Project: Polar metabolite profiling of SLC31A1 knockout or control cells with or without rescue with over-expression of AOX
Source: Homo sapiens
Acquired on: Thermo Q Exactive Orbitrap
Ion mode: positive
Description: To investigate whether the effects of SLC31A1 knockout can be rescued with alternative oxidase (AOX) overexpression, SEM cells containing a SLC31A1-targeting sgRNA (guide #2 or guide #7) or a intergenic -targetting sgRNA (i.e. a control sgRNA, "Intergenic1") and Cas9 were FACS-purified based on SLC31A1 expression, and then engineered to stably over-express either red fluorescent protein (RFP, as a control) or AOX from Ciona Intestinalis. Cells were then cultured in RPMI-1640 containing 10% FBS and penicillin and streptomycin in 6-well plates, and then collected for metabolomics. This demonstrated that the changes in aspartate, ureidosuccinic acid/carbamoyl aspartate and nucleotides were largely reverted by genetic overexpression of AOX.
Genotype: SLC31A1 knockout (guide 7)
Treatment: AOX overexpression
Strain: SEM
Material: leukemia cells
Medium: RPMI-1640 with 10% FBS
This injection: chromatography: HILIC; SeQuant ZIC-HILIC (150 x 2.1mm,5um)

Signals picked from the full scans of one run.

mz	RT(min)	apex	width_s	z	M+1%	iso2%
345.043	12.60	3.3e4	17	-	-	-
363.055	12.62	1.9e5	18	1	11	-
385.037	12.62	1.0e5	17	-	-	-
377.031	12.62	5.6e4	17	-	-	-
405.026	12.62	3.3e4	18	-	-	-
551.126	12.65	6.6e4	18	-	-	-
434.128	12.65	3.5e4	14	-	-	-
534.131	12.68	1.0e5	32	1	23	-
598.067	12.68	5.5e4	11	-	-	-
250.038	12.68	3.2e4	8	-	-	-
331.029	12.70	1.5e5	19	1	13	-
386.995	12.70	1.1e5	14	-	-	-
396.076	12.70	6.2e4	18	-	-	-
405.008	12.70	4.9e4	15	-	-	-
498.109	12.73	7.3e4	74	-	-	-
394.096	12.73	5.4e4	22	-	-	-
539.086	12.73	4.7e4	40	-	-	-
205.191	12.73	3.8e4	222	-	-	-
347.071	12.75	1.3e5	15	-	-	-
523.998	12.75	4.2e4	22	-	-	-
535.093	12.75	3.8e4	59	-	-	-
161.129	12.78	4.2e5	20	1	6	-
393.003	12.78	1.6e5	19	-	-	-
144.102	12.78	1.6e5	23	-	-	-
249.108	12.78	1.4e5	6	-	-	-
231.098	12.78	1.2e5	6	-	-	-
276.993	12.78	5.0e4	9	-	-	-
369.053	12.78	3.5e4	8	-	-	-
387.053	12.78	3.0e4	54	-	-	-
442.084	12.80	8.1e4	15	-	-	-
313.150	12.83	1.2e5	52	-	-	-
190.050	12.83	8.1e4	482	-	-	-
552.120	12.83	4.3e4	48	-	-	-
461.358	12.83	3.6e4	117	-	-	-
348.055	12.83	3.5e4	43	-	-	-
171.186	12.83	3.5e4	190	-	-	-
600.139	12.86	4.6e4	103	-	-	-
561.099	12.86	3.3e4	45	-	-	-
520.105	12.88	9.9e4	25	-	-	-
368.081	12.88	4.5e4	35	-	-	-
556.140	12.91	6.3e4	17	-	-	-
101.098	12.91	3.2e4	15	-	-	-
128.954	12.93	2.6e5	8	-	-	-
172.982	12.93	1.3e5	20	-	-	-
190.993	12.93	4.1e4	17	-	-	-
231.117	12.93	3.9e4	102	-	-	-
256.964	12.93	3.8e4	22	-	-	-
356.081	12.96	1.4e5	19	1	14	-
102.068	12.96	8.0e4	45	-	-	-
455.080	12.96	5.9e4	14	-	-	-
219.097	12.98	3.6e4	40	-	-	-
362.040	12.98	3.2e4	28	-	-	-
84.044	13.01	1.4e5	71	-	-	-
533.114	13.01	4.2e4	22	-	-	-
243.158	13.01	3.0e4	14	-	-	-
339.054	13.04	1.6e5	31	1	11	-
988.584	13.04	6.8e4	25	-	-	-
391.047	13.04	5.2e4	20	-	-	-
384.112	13.04	3.1e4	29	-	-	-
377.010	13.04	3.0e4	32	-	-	-
988.642	13.06	5.0e4	17	-	-	-
373.036	13.09	3.5e4	39	-	-	-
678.124	13.09	3.2e4	12	-	-	-
234.982	13.11	1.0e5	23	-	-	-
338.071	13.16	1.5e5	17	-	-	-
457.058	13.16	5.1e4	31	-	-	-
100.083	13.16	3.6e4	43	-	-	-
343.026	13.19	1.0e5	17	-	-	-
256.175	13.19	3.0e4	73	-	-	-
406.096	13.22	6.2e4	17	-	-	-
411.052	13.22	4.0e4	17	-	-	-
491.064	13.22	3.1e4	93	-	-	-
365.008	13.24	3.1e4	26	-	-	-
101.084	13.27	5.6e4	39	-	-	-
988.700	13.29	3.8e4	22	-	-	-
230.113	13.32	4.0e5	137	-	-	-
347.071	13.32	9.5e4	15	-	-	-
240.050	13.32	5.3e4	12	-	-	-
284.197	13.32	4.1e4	111	-	-	-
322.094	13.32	3.9e4	11	-	-	-
557.072	13.32	3.5e4	77	-	-	-
489.086	13.32	3.4e4	22	-	-	-
159.113	13.32	3.3e4	345	-	-	-
84.064	13.32	3.2e4	106	-	-	-
129.018	13.32	3.1e4	11	-	-	-
276.071	13.34	2.3e5	12	1	11	-
194.045	13.34	2.0e5	11	-	-	-
212.055	13.34	1.7e5	11	-	-	-
286.055	13.34	1.4e5	12	1	12	-
258.061	13.34	9.5e4	12	-	-	-
362.029	13.34	5.5e4	9	-	-	-
654.128	13.34	4.1e4	15	-	-	-
166.050	13.34	3.8e4	17	-	-	-
382.013	13.34	3.7e4	17	-	-	-
422.035	13.34	3.7e4	12	-	-	-
461.053	13.34	3.4e4	31	-	-	-
176.034	13.34	3.1e4	11	-	-	-
366.039	13.37	2.1e5	15	1	10	-
385.071	13.37	4.6e4	12	-	-	-
339.102	13.37	3.9e4	14	-	-	-
425.139	13.37	3.7e4	9	-	-	-
116.107	13.37	3.4e4	215	-	-	-
320.108	13.37	3.1e4	8	-	-	-
147.076	13.40	2.6e5	36	-	-	-
380.128	13.40	4.6e4	11	-	-	-
388.021	13.40	4.1e4	17	-	-	-
100.090	13.42	3.4e4	17	-	-	-
113.107	13.45	2.6e5	436	-	-	-
456.097	13.45	8.5e4	22	-	-	-
481.081	13.45	7.0e4	28	-	-	-
503.064	13.47	6.2e4	91	-	-	-
266.113	13.50	3.1e4	73	-	-	-
84.081	13.55	3.9e4	31	-	-	-
101.074	13.55	3.4e4	25	-	-	-
246.181	13.58	1.2e5	22	-	-	-
147.113	13.60	4.3e5	22	1	6	-
154.124	13.60	8.8e4	26	-	-	-
90.094	13.60	3.8e4	22	-	-	-
199.091	13.63	4.7e4	25	-	-	-
714.639	13.65	5.7e4	6	-	-	-
349.039	13.68	8.0e4	20	-	-	-
393.003	13.68	6.3e4	19	-	-	-
136.100	13.68	4.7e4	20	-	-	-
137.117	13.68	4.2e4	25	-	-	-
176.092	13.68	3.8e4	371	-	-	-
366.065	13.71	3.5e5	17	1	16	4
371.021	13.71	2.0e5	17	1	13	-
412.071	13.71	5.8e4	15	-	-	-
779.694	13.73	4.6e4	42	-	-	-
386.995	13.73	4.0e4	19	-	-	-
714.805	13.76	4.7e4	23	-	-	-
779.330	13.78	4.1e4	17	-	-	-
857.462	13.83	3.4e4	23	-	-	-
857.361	13.83	3.4e4	17	-	-	-
248.124	13.86	6.7e4	102	-	-	-
779.421	13.86	4.0e4	22	-	-	-
401.031	13.89	5.3e4	26	-	-	-
714.471	13.89	3.6e4	12	-	-	-
779.785	13.89	3.6e4	15	-	-	-
156.138	13.89	3.0e4	244	-	-	-
111.092	13.91	2.7e5	445	-	-	-
343.026	13.91	7.5e4	14	-	-	-
714.722	13.91	7.0e4	9	-	-	-
560.106	13.91	6.4e4	20	-	-	-
186.197	13.91	5.0e4	279	-	-	-
70.065	13.94	1.2e5	8	-	-	-
714.554	13.94	6.0e4	20	-	-	-
321.044	13.94	5.9e4	14	-	-	-
779.604	13.94	5.2e4	11	-	-	-
165.068	13.94	3.8e4	94	-	-	-
281.029	13.94	3.3e4	31	-	-	-
185.118	13.96	4.3e4	15	-	-	-
627.117	13.99	4.4e4	18	-	-	-
228.232	13.99	3.7e4	385	-	-	-
136.112	13.99	3.1e4	216	-	-	-
212.165	14.01	3.5e4	35	-	-	-
857.562	14.01	3.3e4	29	-	-	-
396.075	14.01	3.3e4	25	-	-	-
478.081	14.01	3.0e4	32	-	-	-
175.112	14.04	2.9e5	17	-	-	-
175.109	14.04	1.3e5	17	-	-	-
175.059	14.04	7.2e4	23	-	-	-
185.135	14.04	6.5e4	14	-	-	-
75.075	14.04	5.6e4	8	-	-	-
188.103	14.04	4.7e4	32	-	-	-
714.972	14.04	4.5e4	26	-	-	-
175.127	14.07	2.8e5	25	-	-	-
157.108	14.07	7.5e4	23	-	-	-
175.131	14.07	5.0e4	22	-	-	-
73.063	14.07	4.7e4	22	-	-	-
779.877	14.07	4.4e4	22	-	-	-
172.116	14.07	3.7e4	286	-	-	-
130.097	14.09	3.7e5	25	1	7	-
219.083	14.09	1.8e5	22	-	-	-
184.130	14.09	1.5e5	23	-	-	-
253.096	14.09	9.0e4	26	-	-	-
371.314	14.09	4.1e4	179	-	-	-
150.055	14.09	3.4e4	156	-	-	-
87.079	14.09	3.4e4	23	-	-	-
185.165	14.09	3.1e4	76	-	-	-
263.104	14.09	3.1e4	18	-	-	-
175.111	14.12	3.2e5	17	-	-	-
70.065	14.12	2.2e5	22	-	-	-
175.180	14.12	1.2e5	14	-	-	-
167.104	14.12	9.8e4	23	-	-	-
185.119	14.12	8.7e4	20	-	-	-
179.090	14.12	5.1e4	22	-	-	-
229.091	14.12	4.9e4	25	-	-	-
779.329	14.12	4.7e4	11	-	-	-
238.115	14.12	4.6e4	22	-	-	-
175.102	14.12	4.4e4	12	-	-	-
74.023	14.12	3.7e4	23	-	-	-
172.097	14.12	3.1e4	333	-	-	-
185.194	14.12	3.0e4	26	-	-	-
207.109	14.14	1.3e5	23	-	-	-
218.186	14.14	6.7e4	51	-	-	-
160.097	14.14	3.4e4	215	-	-	-
175.125	14.17	2.0e5	20	-	-	-
175.129	14.17	1.2e5	23	-	-	-
175.056	14.17	1.0e5	22	-	-	-
